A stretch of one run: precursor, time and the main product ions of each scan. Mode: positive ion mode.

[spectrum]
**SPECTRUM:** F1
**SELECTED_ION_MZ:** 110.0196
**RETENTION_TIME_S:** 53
m/z	Relative
99.014	100

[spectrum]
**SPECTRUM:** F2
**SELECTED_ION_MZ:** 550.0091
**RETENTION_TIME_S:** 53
m/z	Relative
115.955	37
393.879	21
410.005	24
433.948	22
454.960	23
498.926	26
526.994	100
527.495	37
527.994	23
538.499	45

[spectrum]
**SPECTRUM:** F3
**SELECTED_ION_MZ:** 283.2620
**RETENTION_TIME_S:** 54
m/z	Relative
85.099	24
85.114	26
99.118	24
109.098	30
139.111	18
206.836	17
242.936	16
247.247	24
248.242	23
283.259	100

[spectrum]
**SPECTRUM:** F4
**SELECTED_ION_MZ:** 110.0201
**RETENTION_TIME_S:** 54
m/z	Relative
87.006	80
88.001	25
89.008	24
99.012	63
104.874	9
110.020	100

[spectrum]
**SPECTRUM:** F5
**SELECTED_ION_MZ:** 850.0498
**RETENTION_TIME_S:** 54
m/z	Relative
282.922	7
431.943	7
563.978	7
583.962	8
675.983	12
676.988	8
807.999	100
808.999	21
810.018	7
850.052	34

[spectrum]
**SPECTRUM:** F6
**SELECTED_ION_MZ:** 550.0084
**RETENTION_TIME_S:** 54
m/z	Relative
115.958	52
133.980	23
294.034	25
451.949	25
466.222	23
526.988	100
527.492	28
527.992	23
537.507	31
538.498	30

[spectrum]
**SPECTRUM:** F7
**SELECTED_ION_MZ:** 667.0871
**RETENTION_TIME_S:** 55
m/z	Relative
269.936	6
331.946	7
404.956	4
415.967	5
453.830	5
492.087	5
540.012	14
558.018	10
622.029	100
623.033	20

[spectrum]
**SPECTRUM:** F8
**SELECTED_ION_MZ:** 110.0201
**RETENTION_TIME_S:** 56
m/z	Relative
77.999	42
87.004	94
90.006	6
96.006	53
99.012	58
110.019	100

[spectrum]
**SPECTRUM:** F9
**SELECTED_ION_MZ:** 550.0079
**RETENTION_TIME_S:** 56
m/z	Relative
95.010	21
115.959	28
247.937	21
252.895	25
380.413	24
526.998	100
527.500	39
528.489	26
538.508	54
545.943	27

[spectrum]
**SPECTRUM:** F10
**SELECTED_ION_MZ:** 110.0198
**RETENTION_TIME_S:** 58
m/z	Relative
77.001	13
77.996	14
87.005	100
90.007	12
91.008	7
96.008	18
99.014	21
99.071	3
101.051	4
110.020	81

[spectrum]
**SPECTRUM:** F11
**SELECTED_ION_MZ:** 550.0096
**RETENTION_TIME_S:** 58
m/z	Relative
115.959	28
175.991	34
184.949	35
339.934	36
402.956	25
454.929	24
526.996	100
527.490	95
538.502	34
550.012	46

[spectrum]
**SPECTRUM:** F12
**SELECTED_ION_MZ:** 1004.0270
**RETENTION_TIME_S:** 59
m/z	Relative
233.042	14
610.600	13
644.005	9
777.156	13
797.554	11
943.987	100
944.160	11
945.003	23
945.171	9
957.980	17

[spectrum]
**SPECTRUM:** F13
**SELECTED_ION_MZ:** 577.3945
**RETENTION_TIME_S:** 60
m/z	Relative
224.984	85
240.010	32
256.980	42
285.823	26
305.244	28
309.077	59
379.961	33
509.295	62
534.281	30
577.395	100

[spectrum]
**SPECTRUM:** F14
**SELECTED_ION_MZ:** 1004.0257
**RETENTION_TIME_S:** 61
m/z	Relative
290.013	17
310.030	16
365.192	12
426.008	18
614.544	10
721.311	22
725.220	17
779.179	10
823.079	11
943.980	100

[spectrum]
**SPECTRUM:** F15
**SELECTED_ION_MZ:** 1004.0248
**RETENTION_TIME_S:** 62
m/z	Relative
83.062	17
143.055	12
360.829	12
430.811	12
635.684	15
944.002	100
944.101	24
945.014	18
980.322	12
992.989	15

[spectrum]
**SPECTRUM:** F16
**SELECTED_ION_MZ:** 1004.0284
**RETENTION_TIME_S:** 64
m/z	Relative
84.080	12
132.023	9
674.533	8
804.995	18
812.273	11
943.993	100
944.659	9
944.989	15
946.029	11
1001.945	11

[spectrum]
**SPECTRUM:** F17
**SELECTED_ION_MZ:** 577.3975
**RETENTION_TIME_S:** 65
m/z	Relative
224.991	100
238.967	48
240.987	47
252.986	38
309.078	51
325.078	42
341.103	43
393.177	51
394.901	43
577.395	89

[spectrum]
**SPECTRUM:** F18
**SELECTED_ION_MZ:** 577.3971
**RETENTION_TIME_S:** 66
m/z	Relative
130.995	47
197.055	56
225.990	48
239.006	100
240.981	60
270.996	69
339.093	46
384.771	50
395.177	43
509.283	63

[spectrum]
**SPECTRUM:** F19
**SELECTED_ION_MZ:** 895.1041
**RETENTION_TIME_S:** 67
m/z	Relative
392.679	16
564.978	16
602.232	17
651.789	15
734.186	15
808.002	100
808.970	16
810.039	19
850.047	79
851.075	29

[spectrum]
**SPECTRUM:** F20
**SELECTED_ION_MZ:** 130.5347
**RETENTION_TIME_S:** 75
m/z	Relative
89.511	22
113.963	100

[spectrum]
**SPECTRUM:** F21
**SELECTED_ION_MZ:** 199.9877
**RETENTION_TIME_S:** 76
m/z	Relative
128.933	23
128.947	32
129.952	32
146.114	21
158.962	100
160.961	17
176.012	29
176.969	23
177.978	15
183.100	20

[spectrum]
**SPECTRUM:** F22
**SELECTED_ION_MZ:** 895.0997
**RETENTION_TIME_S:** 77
m/z	Relative
243.823	9
319.933	23
534.006	12
563.971	9
603.224	9
672.916	10
807.984	41
809.011	16
811.011	9
850.053	100

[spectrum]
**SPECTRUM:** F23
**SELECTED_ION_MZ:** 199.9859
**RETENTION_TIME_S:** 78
m/z	Relative
96.967	25
123.079	22
124.961	14
128.950	100
141.961	34
158.961	60
176.973	71
177.983	38
181.176	31
182.947	23

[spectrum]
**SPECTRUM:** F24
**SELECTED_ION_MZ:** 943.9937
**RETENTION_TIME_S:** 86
m/z	Relative
461.779	7
554.784	9
696.734	12
730.384	14
837.555	10
912.211	2
921.992	18
943.991	100

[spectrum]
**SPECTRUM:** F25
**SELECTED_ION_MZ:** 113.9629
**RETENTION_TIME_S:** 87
m/z	Relative
83.059	10
97.971	13
102.036	14
113.964	100

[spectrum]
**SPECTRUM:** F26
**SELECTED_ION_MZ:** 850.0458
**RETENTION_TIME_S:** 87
m/z	Relative
392.072	10
393.933	11
431.950	9
524.960	11
601.952	12
695.025	11
808.004	100
808.952	10
809.017	18
850.042	32

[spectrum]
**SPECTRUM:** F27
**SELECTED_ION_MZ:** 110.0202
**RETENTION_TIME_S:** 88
m/z	Relative
77.998	31
87.004	48
90.945	18
95.953	15
96.007	24
98.016	13
99.012	80
99.101	6
100.022	4
110.022	100

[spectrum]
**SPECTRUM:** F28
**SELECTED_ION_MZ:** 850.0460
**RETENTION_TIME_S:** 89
m/z	Relative
245.936	7
344.947	8
431.945	8
586.948	8
668.099	8
675.967	16
695.988	8
808.000	100
809.014	15
850.048	32

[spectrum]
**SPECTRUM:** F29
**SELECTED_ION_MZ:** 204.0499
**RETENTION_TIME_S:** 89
m/z	Relative
97.974	25
104.066	28
139.963	26
144.919	22
174.115	36
176.970	23
184.954	40
186.956	90
187.023	100
204.051	88

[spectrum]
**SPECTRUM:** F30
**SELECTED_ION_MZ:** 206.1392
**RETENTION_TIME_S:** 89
m/z	Relative
117.950	7
145.918	9
147.945	9
170.130	11
179.003	8
186.958	26
189.130	7
206.142	100

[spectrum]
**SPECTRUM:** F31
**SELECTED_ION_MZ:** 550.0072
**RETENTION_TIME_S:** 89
m/z	Relative
115.959	35
133.970	28
318.863	28
326.982	27
337.202	29
389.844	29
470.995	27
514.883	33
517.976	31
526.993	100

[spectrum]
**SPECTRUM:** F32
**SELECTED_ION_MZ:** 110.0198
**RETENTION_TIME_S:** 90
m/z	Relative
78.000	30
82.000	22
86.005	20
87.002	39
90.006	24
96.009	22
97.028	31
99.014	52
108.016	23
110.018	100

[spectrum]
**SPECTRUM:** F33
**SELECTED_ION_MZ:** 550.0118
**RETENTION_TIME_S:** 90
m/z	Relative
115.958	81
117.962	28
169.874	25
431.967	25
525.985	30
526.990	100
527.496	51
538.498	33
539.016	32
543.991	27

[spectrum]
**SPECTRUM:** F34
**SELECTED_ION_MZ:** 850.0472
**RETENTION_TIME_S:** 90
m/z	Relative
258.956	9
261.968	15
393.941	9
440.993	10
542.177	8
548.975	9
675.980	38
676.018	14
807.997	100
850.048	41

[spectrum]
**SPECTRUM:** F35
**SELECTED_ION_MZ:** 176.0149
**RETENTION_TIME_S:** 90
m/z	Relative
106.992	41
116.975	67
117.938	36
125.001	56
126.955	26
133.927	29
141.090	35
150.013	44
158.003	100
158.960	60

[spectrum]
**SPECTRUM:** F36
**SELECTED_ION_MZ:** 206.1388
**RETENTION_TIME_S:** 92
m/z	Relative
105.934	13
145.925	25
159.989	16
163.942	26
183.939	13
186.969	22
187.026	14
188.025	17
189.016	13
206.137	100

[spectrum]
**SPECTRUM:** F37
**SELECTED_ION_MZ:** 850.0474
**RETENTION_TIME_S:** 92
m/z	Relative
348.970	23
374.038	11
438.946	12
462.003	13
524.980	13
675.989	15
807.998	100
808.998	25
809.977	13
850.042	35

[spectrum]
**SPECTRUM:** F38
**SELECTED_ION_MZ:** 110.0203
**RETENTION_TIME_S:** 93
m/z	Relative
78.000	8
82.999	11
87.005	41
88.023	10
90.008	7
96.007	19
99.014	42
99.061	2
100.948	8
110.020	100

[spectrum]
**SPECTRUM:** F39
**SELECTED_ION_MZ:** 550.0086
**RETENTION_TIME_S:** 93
m/z	Relative
133.966	24
134.970	23
229.926	31
452.948	19
464.093	25
526.489	25
526.994	100
527.498	83
538.497	53
541.223	28

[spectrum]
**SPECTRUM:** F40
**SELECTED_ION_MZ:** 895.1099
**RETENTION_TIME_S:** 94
m/z	Relative
524.958	13
580.811	13
675.982	33
778.024	17
800.819	15
807.990	100
819.916	13
850.056	79
850.107	19
851.067	16

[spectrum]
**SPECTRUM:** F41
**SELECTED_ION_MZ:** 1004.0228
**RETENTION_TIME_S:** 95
m/z	Relative
554.256	13
715.278	24
911.093	14
943.992	100
944.069	15
945.007	41
945.963	16
947.024	14
957.957	13
969.328	19

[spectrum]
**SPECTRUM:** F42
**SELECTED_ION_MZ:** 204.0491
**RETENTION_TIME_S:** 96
m/z	Relative
145.934	13
163.943	21
167.009	13
174.097	9
174.116	10
181.948	16
186.954	27
187.018	100
187.094	10
204.050	93

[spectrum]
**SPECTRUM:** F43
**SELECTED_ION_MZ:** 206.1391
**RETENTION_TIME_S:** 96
m/z	Relative
125.983	79
128.951	50
159.969	47
170.122	43
181.949	40
186.964	100
188.025	50
188.130	52

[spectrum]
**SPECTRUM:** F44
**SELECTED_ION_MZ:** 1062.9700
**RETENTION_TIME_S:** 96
m/z	Relative
237.151	21
370.926	29
491.980	25
591.097	27
777.607	18
978.949	18
1021.949	18
1022.909	19
1037.958	21
1039.936	100

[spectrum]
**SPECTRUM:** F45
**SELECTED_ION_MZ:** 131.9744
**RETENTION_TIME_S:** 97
m/z	Relative
99.511	23
113.963	100
114.315	5
131.977	24

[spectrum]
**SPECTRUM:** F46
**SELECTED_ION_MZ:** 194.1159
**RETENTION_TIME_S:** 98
m/z	Relative
107.957	14
158.946	3
194.118	100

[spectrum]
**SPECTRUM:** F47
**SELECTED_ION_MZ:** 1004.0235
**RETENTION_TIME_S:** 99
m/z	Relative
84.905	10
446.831	9
581.807	9
605.797	12
607.085	7
700.589	8
854.868	7
898.828	8
943.988	100
945.002	27

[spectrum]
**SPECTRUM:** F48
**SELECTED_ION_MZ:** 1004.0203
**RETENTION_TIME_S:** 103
m/z	Relative
458.865	13
670.853	12
685.935	11
770.980	12
943.842	11
943.993	100
944.883	12
944.988	27
985.981	9
1001.216	14

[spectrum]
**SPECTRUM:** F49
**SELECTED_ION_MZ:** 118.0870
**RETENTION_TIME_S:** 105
m/z	Relative
112.977	18
118.084	100

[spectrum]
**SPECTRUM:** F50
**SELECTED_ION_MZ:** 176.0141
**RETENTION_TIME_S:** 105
m/z	Relative
116.977	39
117.927	13
125.007	17
128.956	16
133.929	15
136.040	19
156.967	14
158.003	100
158.962	68
176.012	20

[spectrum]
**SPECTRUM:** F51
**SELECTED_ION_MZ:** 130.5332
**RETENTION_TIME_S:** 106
m/z	Relative
84.959	50
99.013	90
108.985	72
110.019	92
113.973	100
122.962	63

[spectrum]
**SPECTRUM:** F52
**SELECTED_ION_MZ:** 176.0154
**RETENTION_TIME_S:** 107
m/z	Relative
89.938	16
106.997	22
116.974	27
117.931	14
128.951	8
133.932	9
158.003	100
158.967	24
176.012	29

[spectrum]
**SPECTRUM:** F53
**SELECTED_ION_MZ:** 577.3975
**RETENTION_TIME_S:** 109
m/z	Relative
224.985	100
226.989	45
258.015	31
309.074	39
325.080	31
411.190	27
419.794	27
493.823	27
494.282	28
509.299	38

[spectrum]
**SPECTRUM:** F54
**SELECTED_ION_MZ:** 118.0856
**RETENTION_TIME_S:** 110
m/z	Relative
95.016	23
99.962	16
118.083	100

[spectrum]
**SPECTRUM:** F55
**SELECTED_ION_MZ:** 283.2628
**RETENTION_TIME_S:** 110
m/z	Relative
183.983	21
201.975	13
237.932	12
247.241	17
257.013	13
258.903	17
264.204	18
283.259	100

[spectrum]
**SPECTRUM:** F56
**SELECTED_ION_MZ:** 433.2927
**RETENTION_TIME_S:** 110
m/z	Relative
180.976	77
213.005	69
229.004	67
250.080	87
263.991	66
268.078	81
352.189	67
369.215	86
375.108	100
393.853	79

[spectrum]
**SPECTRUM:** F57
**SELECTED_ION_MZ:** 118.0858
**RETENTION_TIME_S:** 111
m/z	Relative
117.981	19
118.085	100

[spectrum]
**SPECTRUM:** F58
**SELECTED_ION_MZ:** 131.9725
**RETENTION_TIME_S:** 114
m/z	Relative
90.902	62
113.965	100
114.961	50
131.973	73

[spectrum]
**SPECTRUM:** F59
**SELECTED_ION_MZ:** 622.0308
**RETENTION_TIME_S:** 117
m/z	Relative
227.927	4
331.952	6
393.968	9
455.981	5
457.997	4
475.993	4
477.988	4
540.007	11
558.023	3
622.032	100

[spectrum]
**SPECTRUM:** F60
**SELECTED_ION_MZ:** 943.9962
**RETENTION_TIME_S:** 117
m/z	Relative
423.696	10
494.742	7
537.888	10
748.672	9
793.657	7
807.605	11
843.739	6
901.781	6
921.949	5
943.999	100

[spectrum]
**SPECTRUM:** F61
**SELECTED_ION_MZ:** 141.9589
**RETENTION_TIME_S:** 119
m/z	Relative
97.970	100
97.989	32
101.931	16
112.983	29
131.987	31

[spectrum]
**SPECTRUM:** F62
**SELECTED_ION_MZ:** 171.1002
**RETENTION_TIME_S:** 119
m/z	Relative
100.039	23
102.011	5
115.075	9
129.932	6
130.006	21
148.013	6
148.978	13
155.004	9
171.099	100

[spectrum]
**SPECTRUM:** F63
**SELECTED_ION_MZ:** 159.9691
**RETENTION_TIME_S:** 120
m/z	Relative
97.969	97
113.967	12
113.990	18
117.937	16
118.941	29
136.042	31
141.961	45
146.960	15
159.967	100

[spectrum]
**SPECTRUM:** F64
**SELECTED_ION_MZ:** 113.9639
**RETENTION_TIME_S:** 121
m/z	Relative
113.071	18
113.964	100
114.090	67
114.144	3

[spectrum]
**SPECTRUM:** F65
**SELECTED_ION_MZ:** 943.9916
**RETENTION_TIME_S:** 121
m/z	Relative
420.696	6
505.010	4
613.426	12
625.791	3
689.668	8
704.926	7
892.225	7
943.988	100

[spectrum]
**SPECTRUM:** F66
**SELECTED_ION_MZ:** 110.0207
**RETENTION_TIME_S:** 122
m/z	Relative
77.999	19
86.006	23
87.005	47
88.023	13
90.009	32
92.894	11
96.010	46
99.012	76
110.020	100

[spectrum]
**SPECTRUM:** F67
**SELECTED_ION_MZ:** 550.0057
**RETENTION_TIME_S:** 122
m/z	Relative
115.959	11
508.984	21
517.987	11
525.953	11
525.999	11
526.992	100
527.491	44
527.995	13
538.498	24
539.006	11

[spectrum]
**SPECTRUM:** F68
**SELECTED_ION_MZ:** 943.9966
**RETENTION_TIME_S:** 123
m/z	Relative
228.117	6
381.714	15
707.599	2
821.917	10
897.195	15
941.498	4
943.990	100

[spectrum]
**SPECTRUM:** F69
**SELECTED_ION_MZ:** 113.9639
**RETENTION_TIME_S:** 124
m/z	Relative
103.511	100

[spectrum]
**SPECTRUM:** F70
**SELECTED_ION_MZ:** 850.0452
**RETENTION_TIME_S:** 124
m/z	Relative
173.994	10
245.937	8
288.002	9
297.110	9
655.964	8
663.853	9
716.562	9
808.001	100
808.997	21
850.053	41

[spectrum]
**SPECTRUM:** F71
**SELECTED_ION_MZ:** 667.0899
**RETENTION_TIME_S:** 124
m/z	Relative
331.963	6
333.946	6
362.991	6
387.262	6
393.981	9
524.195	6
549.184	7
558.023	16
622.031	100
623.026	20

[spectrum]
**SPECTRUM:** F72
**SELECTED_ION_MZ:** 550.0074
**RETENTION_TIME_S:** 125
m/z	Relative
113.959	13
115.959	44
431.924	14
486.259	14
511.198	14
526.989	100
527.498	59
527.996	15
538.494	28
539.005	15

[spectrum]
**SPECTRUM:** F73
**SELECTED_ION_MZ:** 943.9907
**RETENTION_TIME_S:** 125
m/z	Relative
152.065	11
226.103	10
391.044	9
410.888	9
642.930	12
658.948	12
693.010	14
885.341	16
889.788	8
943.986	100

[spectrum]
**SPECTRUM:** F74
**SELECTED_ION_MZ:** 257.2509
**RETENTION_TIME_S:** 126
m/z	Relative
129.054	31
173.998	24
187.169	27
197.903	45
197.954	4
216.960	37
220.981	27
239.147	16
239.240	42
257.251	100

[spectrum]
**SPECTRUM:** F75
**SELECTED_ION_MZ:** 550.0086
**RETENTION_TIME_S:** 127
m/z	Relative
113.959	15
115.961	18
371.099	13
514.001	12
523.939	13
525.989	23
526.988	100
527.499	18
538.490	19
539.007	17

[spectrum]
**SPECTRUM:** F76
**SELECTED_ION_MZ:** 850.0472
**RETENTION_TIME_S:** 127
m/z	Relative
236.954	8
269.939	9
319.939	13
431.969	13
451.947	12
564.936	8
807.999	100
809.003	32
809.983	10
850.053	27

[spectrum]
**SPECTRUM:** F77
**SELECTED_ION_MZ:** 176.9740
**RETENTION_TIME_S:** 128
m/z	Relative
107.050	20
117.933	20
130.978	20
132.005	14
141.959	13
144.012	23
157.067	22
158.003	100
158.960	30
159.033	19

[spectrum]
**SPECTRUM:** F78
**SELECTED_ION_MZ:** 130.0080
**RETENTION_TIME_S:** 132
m/z	Relative
83.085	51
88.984	61
95.052	88
108.017	71
110.018	100
111.020	78
111.970	60
113.062	52
113.963	81
120.021	53

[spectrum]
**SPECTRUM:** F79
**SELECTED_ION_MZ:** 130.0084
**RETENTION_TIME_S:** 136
m/z	Relative
86.006	29
99.012	83
106.996	72
110.017	68
113.962	100
121.111	15
126.968	32
130.010	82

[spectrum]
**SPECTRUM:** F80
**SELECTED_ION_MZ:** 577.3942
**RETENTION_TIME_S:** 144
m/z	Relative
193.000	26
224.989	45
238.995	29
240.987	50
243.000	23
243.053	26
484.889	27
495.273	23
505.318	39
577.400	100

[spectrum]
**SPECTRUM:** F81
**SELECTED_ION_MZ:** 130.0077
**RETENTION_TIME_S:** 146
m/z	Relative
111.972	42
113.052	44
130.007	100

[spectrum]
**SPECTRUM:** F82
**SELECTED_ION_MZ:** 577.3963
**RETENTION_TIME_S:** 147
m/z	Relative
224.986	35
238.996	36
240.992	39
274.982	39
325.081	58
474.103	36
495.283	36
509.286	60
511.290	41
577.397	100

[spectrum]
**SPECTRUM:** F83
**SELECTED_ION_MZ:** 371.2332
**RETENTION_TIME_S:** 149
m/z	Relative
89.060	65
133.088	95
147.063	68
165.093	72
177.111	100
275.922	55
284.101	39
307.996	85
311.259	56
313.816	92

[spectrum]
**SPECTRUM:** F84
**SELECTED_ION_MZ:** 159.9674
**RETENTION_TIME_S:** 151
m/z	Relative
97.972	33
113.966	15
115.985	14
140.971	15
141.959	100
144.101	5
159.971	60

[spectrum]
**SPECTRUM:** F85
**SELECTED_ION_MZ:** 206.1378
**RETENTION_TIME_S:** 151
m/z	Relative
132.919	16
179.010	11
181.944	16
188.020	9
188.120	5
189.066	5
206.136	100

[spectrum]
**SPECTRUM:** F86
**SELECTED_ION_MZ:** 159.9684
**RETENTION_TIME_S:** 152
m/z	Relative
97.952	27
97.969	100
101.935	24
113.966	40
128.951	29
131.976	23
137.986	34
141.957	62
141.983	10
146.963	56

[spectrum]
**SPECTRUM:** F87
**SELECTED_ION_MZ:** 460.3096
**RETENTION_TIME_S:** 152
m/z	Relative
96.058	15
133.091	13
156.032	16
197.008	12
200.983	12
316.717	17
398.326	13
415.260	64
416.265	20
460.313	100

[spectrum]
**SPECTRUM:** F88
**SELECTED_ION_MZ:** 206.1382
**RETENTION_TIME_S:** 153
m/z	Relative
76.078	8
131.975	15
143.965	9
160.002	2
166.976	15
173.062	15
184.964	13
186.971	8
188.128	14
206.136	100

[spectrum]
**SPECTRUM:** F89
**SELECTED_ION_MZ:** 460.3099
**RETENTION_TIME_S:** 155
m/z	Relative
149.942	11
276.015	14
292.038	14
311.103	21
357.220	13
381.226	12
415.260	18
418.093	11
424.356	12
460.314	100

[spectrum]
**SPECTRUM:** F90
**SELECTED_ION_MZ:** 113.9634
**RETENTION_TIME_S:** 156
m/z	Relative
83.051	5
100.942	14
113.964	100

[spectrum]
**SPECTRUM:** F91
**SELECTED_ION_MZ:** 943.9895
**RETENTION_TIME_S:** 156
m/z	Relative
240.958	11
349.939	7
511.542	15
538.156	13
706.874	7
746.670	8
781.566	9
799.755	14
841.796	10
943.994	100

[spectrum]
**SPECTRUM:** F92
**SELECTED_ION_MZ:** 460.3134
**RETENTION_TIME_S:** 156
m/z	Relative
80.950	21
134.090	10
221.139	13
237.180	10
245.029	12
249.973	14
290.003	12
329.179	11
415.249	29
460.309	100

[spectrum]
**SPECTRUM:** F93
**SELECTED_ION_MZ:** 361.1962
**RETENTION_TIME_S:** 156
m/z	Relative
163.087	26
165.093	21
195.096	36
207.098	36
223.104	100
267.133	90
285.143	24
299.157	99
300.155	27
329.161	70

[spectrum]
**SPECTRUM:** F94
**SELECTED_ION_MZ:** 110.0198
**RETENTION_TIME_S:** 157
m/z	Relative
87.006	63
89.936	29
99.011	11
110.021	100

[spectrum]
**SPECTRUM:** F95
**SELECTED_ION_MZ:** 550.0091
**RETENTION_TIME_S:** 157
m/z	Relative
229.930	33
321.024	17
505.872	19
508.977	34
517.994	27
526.926	21
526.991	100
527.497	49
537.513	29
538.494	45

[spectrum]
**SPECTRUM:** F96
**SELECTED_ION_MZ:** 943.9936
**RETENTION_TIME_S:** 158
m/z	Relative
190.025	16
193.047	8
450.838	11
467.342	10
500.296	10
686.809	11
801.832	9
832.978	9
852.735	12
943.987	100

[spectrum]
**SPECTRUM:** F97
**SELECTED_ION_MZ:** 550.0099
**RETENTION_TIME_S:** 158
m/z	Relative
115.960	31
131.980	13
133.967	12
229.927	12
281.003	12
433.938	15
526.998	100
529.487	14
538.500	21
539.008	32

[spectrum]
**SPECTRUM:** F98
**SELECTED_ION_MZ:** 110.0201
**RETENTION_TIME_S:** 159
m/z	Relative
87.006	22
89.508	51
90.495	4
98.513	100
99.949	14
110.018	28

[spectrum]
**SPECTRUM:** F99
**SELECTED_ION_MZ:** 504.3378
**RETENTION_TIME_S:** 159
m/z	Relative
89.061	5
133.085	7
177.109	6
221.142	6
277.039	7
382.047	9
406.733	7
459.280	17
466.818	7
504.336	100

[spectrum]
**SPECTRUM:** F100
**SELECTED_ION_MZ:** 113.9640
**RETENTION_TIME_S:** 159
m/z	Relative
113.053	8
113.962	100
113.998	14
114.092	59

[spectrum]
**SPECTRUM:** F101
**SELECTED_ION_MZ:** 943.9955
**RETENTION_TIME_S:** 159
m/z	Relative
97.069	13
226.104	11
337.092	17
350.038	20
619.260	11
660.853	12
757.760	14
769.223	14
887.076	13
943.989	100

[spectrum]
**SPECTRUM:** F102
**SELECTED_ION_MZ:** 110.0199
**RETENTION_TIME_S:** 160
m/z	Relative
78.000	57
81.938	30
95.014	12
96.010	58
99.015	100
110.020	83

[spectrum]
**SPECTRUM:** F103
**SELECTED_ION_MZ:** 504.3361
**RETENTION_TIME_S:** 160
m/z	Relative
178.116	12
214.900	6
369.826	9
435.024	8
439.918	6
459.280	12
460.282	13
464.033	8
485.000	8
504.337	100

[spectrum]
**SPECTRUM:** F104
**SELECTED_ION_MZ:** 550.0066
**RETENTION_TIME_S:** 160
m/z	Relative
115.962	77
133.967	25
244.939	21
248.916	33
470.995	25
527.002	100
527.497	29
527.989	26
538.506	61
550.004	30

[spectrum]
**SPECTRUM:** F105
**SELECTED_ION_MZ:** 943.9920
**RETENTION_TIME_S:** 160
m/z	Relative
264.018	12
288.860	13
581.851	14
825.916	13
848.749	11
855.946	11
860.539	24
861.111	12
885.703	10
943.995	100

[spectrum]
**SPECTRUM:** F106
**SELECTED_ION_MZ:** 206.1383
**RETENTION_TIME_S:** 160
m/z	Relative
88.956	17
128.952	12
166.057	15
186.961	16
188.130	47
206.141	100

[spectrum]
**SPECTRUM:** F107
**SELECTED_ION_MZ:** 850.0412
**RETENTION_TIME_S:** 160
m/z	Relative
229.910	7
289.936	8
319.924	7
563.978	7
655.980	9
675.995	6
742.873	7
773.731	7
808.001	100
809.020	17

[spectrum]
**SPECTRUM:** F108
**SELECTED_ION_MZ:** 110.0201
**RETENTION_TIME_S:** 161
m/z	Relative
77.999	28
81.940	6
82.997	7
86.004	6
87.005	67
89.009	8
90.008	16
96.009	8
99.013	29
110.020	100

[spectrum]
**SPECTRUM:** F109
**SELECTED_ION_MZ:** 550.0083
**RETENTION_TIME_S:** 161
m/z	Relative
92.943	15
115.960	55
116.959	16
133.969	19
376.933	18
470.979	20
488.832	15
517.977	18
526.996	100
527.497	25

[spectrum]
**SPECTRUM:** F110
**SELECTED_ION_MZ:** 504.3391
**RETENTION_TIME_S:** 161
m/z	Relative
134.084	6
168.947	8
208.110	8
221.139	10
244.094	9
253.107	8
428.038	10
459.279	40
470.011	10
504.339	100

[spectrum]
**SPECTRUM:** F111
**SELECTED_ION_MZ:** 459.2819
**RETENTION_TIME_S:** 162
m/z	Relative
89.059	25
177.110	22
191.037	24
229.021	25
376.175	22
397.835	21
411.831	19
415.902	21
438.895	20
459.275	100

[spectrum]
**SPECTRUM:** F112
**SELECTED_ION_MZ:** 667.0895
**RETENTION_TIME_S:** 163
m/z	Relative
228.914	9
413.971	7
512.773	10
527.668	8
540.003	8
558.040	8
568.992	7
569.314	13
622.027	100
623.029	12

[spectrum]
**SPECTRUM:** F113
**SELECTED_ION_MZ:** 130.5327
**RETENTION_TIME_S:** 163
m/z	Relative
113.058	41
113.964	100

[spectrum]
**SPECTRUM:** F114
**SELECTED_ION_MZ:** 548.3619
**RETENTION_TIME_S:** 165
m/z	Relative
115.959	14
330.957	13
503.313	21
525.987	27
526.500	12
526.995	42
527.491	10
527.994	12
538.505	28
548.365	100

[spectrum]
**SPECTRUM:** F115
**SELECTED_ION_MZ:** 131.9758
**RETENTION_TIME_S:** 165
m/z	Relative
90.906	15
113.058	24
113.963	100
131.975	24

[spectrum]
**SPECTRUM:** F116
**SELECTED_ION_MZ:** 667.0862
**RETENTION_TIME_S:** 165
m/z	Relative
203.103	13
245.941	11
287.952	10
316.805	11
373.999	9
416.957	9
540.011	18
566.307	12
622.034	100
623.026	26

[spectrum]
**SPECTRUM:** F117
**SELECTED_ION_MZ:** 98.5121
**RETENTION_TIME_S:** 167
m/z	Relative
77.996	27
87.003	100
89.942	19

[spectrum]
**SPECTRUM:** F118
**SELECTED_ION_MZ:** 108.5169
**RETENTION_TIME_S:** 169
m/z	Relative
87.004	11
88.510	20
89.506	20
97.512	4
98.014	9
98.512	100

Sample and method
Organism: Homo sapiens
MS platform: maXis
Extract: methanol-water (4:1)
Dentition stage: Mixed
Method: C18 reverse phase, ESI positive, maXis
Material: saliva
Clinical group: severe dental caries
Data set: Children Saliva
MassIVE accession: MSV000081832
